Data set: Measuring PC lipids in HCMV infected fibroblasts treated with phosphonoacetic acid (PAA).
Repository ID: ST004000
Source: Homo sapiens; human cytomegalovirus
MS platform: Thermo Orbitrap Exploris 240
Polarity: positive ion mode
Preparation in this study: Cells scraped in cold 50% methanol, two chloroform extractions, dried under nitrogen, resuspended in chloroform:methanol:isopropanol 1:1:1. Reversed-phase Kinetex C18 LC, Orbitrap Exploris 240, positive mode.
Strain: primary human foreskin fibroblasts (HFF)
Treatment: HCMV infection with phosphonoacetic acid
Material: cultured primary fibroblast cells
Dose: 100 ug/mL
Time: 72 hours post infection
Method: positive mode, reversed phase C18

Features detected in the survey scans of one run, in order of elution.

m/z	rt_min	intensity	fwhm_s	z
513.8422	1.11	7.5e4	6	-
513.8423	1.26	5.2e5	5	-
485.8106	1.26	2.5e5	6	-
471.7952	1.26	2.0e5	8	-
439.8058	1.26	1.1e5	7	-
379.0139	1.26	6.8e4	5	-
766.6150	1.50	1.8e5	21	-
376.7322	1.50	6.5e4	25	-
894.3666	1.50	6.3e4	10	-
784.4396	1.52	3.3e5	21	-
761.6596	1.52	1.7e5	21	-
958.3155	1.52	1.6e5	16	-
840.4010	1.52	1.6e5	16	-
902.3540	1.52	1.0e5	19	-
954.3211	1.52	9.4e4	16	-
779.9646	1.52	8.6e4	5	-
763.6568	1.52	7.1e4	22	-
1280.3294	1.52	6.8e4	21	-
904.3508	1.52	6.3e4	14	-
760.6239	1.53	3.2e5	23	-
774.5287	1.53	2.7e5	23	-
763.5822	1.53	1.7e5	23	-
488.6552	1.53	1.5e5	20	-
1303.1086	1.53	1.1e5	16	-
1292.2372	1.53	8.7e4	14	-
768.6121	1.53	8.6e4	22	-
546.6136	1.53	8.1e4	21	-
1014.2768	1.53	8.0e4	16	-
762.6209	1.55	3.7e5	22	-
777.4871	1.55	3.6e5	20	1
772.5315	1.55	3.6e5	22	-
759.6626	1.55	3.4e5	21	-
755.6685	1.55	3.2e5	22	-
764.6178	1.55	3.2e5	22	-
752.7101	1.55	2.9e5	23	-
254.8237	1.55	2.4e5	24	-
750.7130	1.55	2.3e5	22	-
781.4811	1.55	1.8e5	20	-
430.6966	1.55	1.7e5	27	-
374.7350	1.55	1.7e5	25	-
747.7547	1.55	1.6e5	22	-
842.3982	1.55	1.4e5	21	-
1298.1534	1.55	1.4e5	14	-
1305.1065	1.55	9.9e4	16	-
1016.2743	1.55	9.7e4	11	-
751.7488	1.55	9.2e4	22	-
742.7994	1.55	8.8e4	17	-
312.7823	1.55	8.4e4	22	-
836.4069	1.55	7.8e4	11	-
1284.2499	1.55	7.5e4	19	-
743.7608	1.55	7.3e4	21	-
1281.2900	1.55	7.2e4	19	-
1297.1930	1.55	7.2e4	16	-
1307.1038	1.55	7.1e4	20	-
1275.3738	1.55	6.8e4	14	-
744.7963	1.55	6.4e4	21	-
335.1060	1.57	8.6e5	25	1
782.4424	1.57	4.2e5	22	-
769.5733	1.57	3.5e5	22	-
767.5764	1.57	3.5e5	23	-
765.5792	1.57	3.4e5	22	-
780.4454	1.57	3.3e5	22	-
757.6656	1.57	3.1e5	23	-
770.5346	1.57	2.7e5	22	-
754.7072	1.57	2.3e5	21	-
753.6715	1.57	1.7e5	25	-
1310.0617	1.57	1.7e5	18	-
432.6936	1.57	1.6e5	24	-
956.3185	1.57	1.6e5	16	-
1308.0647	1.57	1.5e5	22	-
258.8177	1.57	1.5e5	30	-
756.7044	1.57	1.3e5	24	-
960.3122	1.57	1.3e5	14	-
370.7410	1.57	1.2e5	21	-
1288.2423	1.57	1.2e5	16	-
1296.1569	1.57	1.1e5	18	-
1291.2022	1.57	1.1e5	16	-
1301.1128	1.57	1.1e5	18	-
773.5673	1.57	9.8e4	15	-
1300.1512	1.57	9.8e4	16	-
896.3631	1.57	9.1e4	20	-
740.8022	1.57	8.8e4	18	-
1289.2053	1.57	8.7e4	14	-
783.4783	1.57	7.7e4	20	-
962.3092	1.57	7.7e4	18	-
665.5266	1.57	6.8e4	14	-
776.4927	1.57	6.2e4	9	-
372.7380	1.58	1.9e5	25	-
758.6269	1.58	1.8e5	21	-
776.5255	1.58	1.7e5	21	-
773.4931	1.58	1.6e5	21	-
838.4042	1.58	1.3e5	15	-
492.6492	1.58	1.1e5	19	-
1293.1979	1.58	1.1e5	19	-
1276.3349	1.58	8.3e4	14	-
664.5282	1.58	7.7e4	12	-
241.2219	1.58	7.3e4	23	-
239.1488	1.58	7.2e4	20	-
1294.1601	1.58	6.8e4	17	-
722.4868	1.58	6.1e4	16	-
220.1179	1.60	3.0e5	21	-
771.5702	1.60	1.7e5	22	-
900.3561	1.60	1.5e5	20	-
778.4484	1.60	1.5e5	19	-
898.3598	1.60	1.5e5	18	-
1290.2401	1.60	1.2e5	14	-
1312.0587	1.60	1.1e5	18	-
844.3954	1.60	1.0e5	20	-
428.6996	1.60	8.4e4	23	-
548.6108	1.60	8.1e4	25	-
778.5226	1.60	8.0e4	16	-
1299.1167	1.60	6.9e4	12	-
781.5529	1.60	6.6e4	28	-
781.9617	1.60	6.4e4	10	-
256.8207	1.62	3.0e5	31	-
768.5377	1.62	1.6e5	22	-
749.7517	1.62	1.2e5	26	-
748.7160	1.62	1.1e5	23	-
434.6907	1.62	1.0e5	23	-
1285.2851	1.62	8.4e4	16	-
1287.2820	1.62	7.2e4	15	-
1273.3766	1.62	6.3e4	17	-
414.0370	1.62	6.2e4	18	-
758.7013	1.62	6.0e4	22	-
775.4902	1.63	2.8e5	22	-
786.4366	1.63	1.7e5	23	-
1306.0678	1.63	1.5e5	18	-
745.7577	1.63	1.3e5	22	-
1302.1483	1.63	8.4e4	14	-
724.4839	1.63	7.7e4	16	-
606.5696	1.63	7.0e4	18	-
780.9633	1.63	7.0e4	13	-
1314.0567	1.63	6.7e4	18	-
1316.0534	1.63	6.6e4	12	-
1278.3321	1.63	6.5e4	15	-
773.6393	1.63	6.3e4	7	-
367.1322	1.65	1.8e5	32	-
314.7793	1.65	1.6e5	23	-
356.2795	1.65	1.0e5	20	-
788.4335	1.65	1.0e5	23	-
1283.2877	1.65	8.4e4	21	-
316.7764	1.65	8.2e4	24	-
283.1750	1.65	7.7e4	29	-
775.6368	1.65	7.1e4	7	-
456.9770	1.65	6.6e4	18	-
486.6580	1.65	6.5e4	19	-
273.1672	1.66	3.3e5	14	1
490.6522	1.66	1.6e5	23	-
1304.0702	1.66	1.1e5	14	-
783.5504	1.66	7.8e4	21	-
1018.2712	1.66	7.5e4	20	-
786.5087	1.66	6.8e4	19	-
239.2248	1.68	1.9e5	23	-
414.2697	1.68	9.7e4	40	-
790.5025	1.68	6.5e4	11	-
215.1253	1.70	1.4e5	16	-
1295.1952	1.70	1.3e5	14	-
233.0784	1.70	1.0e5	14	-
1286.2464	1.70	9.9e4	19	-
534.0611	1.70	8.9e4	30	-
241.1046	1.70	8.9e4	6	-
793.4609	1.70	8.5e4	20	-
442.0683	1.70	8.2e4	14	-
207.1016	1.70	7.9e4	14	-
320.2947	1.70	7.6e4	14	-
626.0539	1.70	6.9e4	17	-
428.0527	1.70	6.1e4	14	-
368.1355	1.70	6.1e4	17	-
251.1853	1.71	1.1e5	30	-
788.5058	1.71	9.5e4	17	-
778.5949	1.71	6.3e4	24	-
798.4165	1.73	9.4e4	17	-
331.2092	1.73	6.3e4	13	-
431.0947	1.74	8.2e5	28	1
217.1072	1.74	1.0e5	43	-
307.1539	1.74	7.6e4	31	-
470.9928	1.76	1.2e5	32	-
796.4195	1.76	8.7e4	23	-
785.5474	1.76	8.1e4	31	-
370.2952	1.76	6.6e4	32	-
348.3260	1.78	7.7e4	27	-
550.6077	1.78	7.4e4	28	-
450.1369	1.79	2.3e5	26	-
295.0639	1.79	8.7e4	13	-
795.4579	1.79	7.0e4	24	-
791.4639	1.79	6.2e4	20	-
243.1203	1.79	6.1e4	16	-
261.1097	1.81	1.1e5	18	-
800.4137	1.82	7.4e4	24	-
422.2900	1.89	7.1e4	18	-
315.1778	1.91	6.7e4	16	-
327.1414	1.92	8.9e4	28	-
274.2740	1.94	1.6e5	5	-
226.1801	1.94	1.4e5	28	-
232.0345	1.94	1.4e5	31	-
206.1306	1.94	1.2e5	10	-
219.0162	1.94	1.0e5	21	-
274.1416	1.94	9.6e4	14	-
323.0954	1.94	6.8e4	14	-
301.1133	1.94	6.6e4	10	-
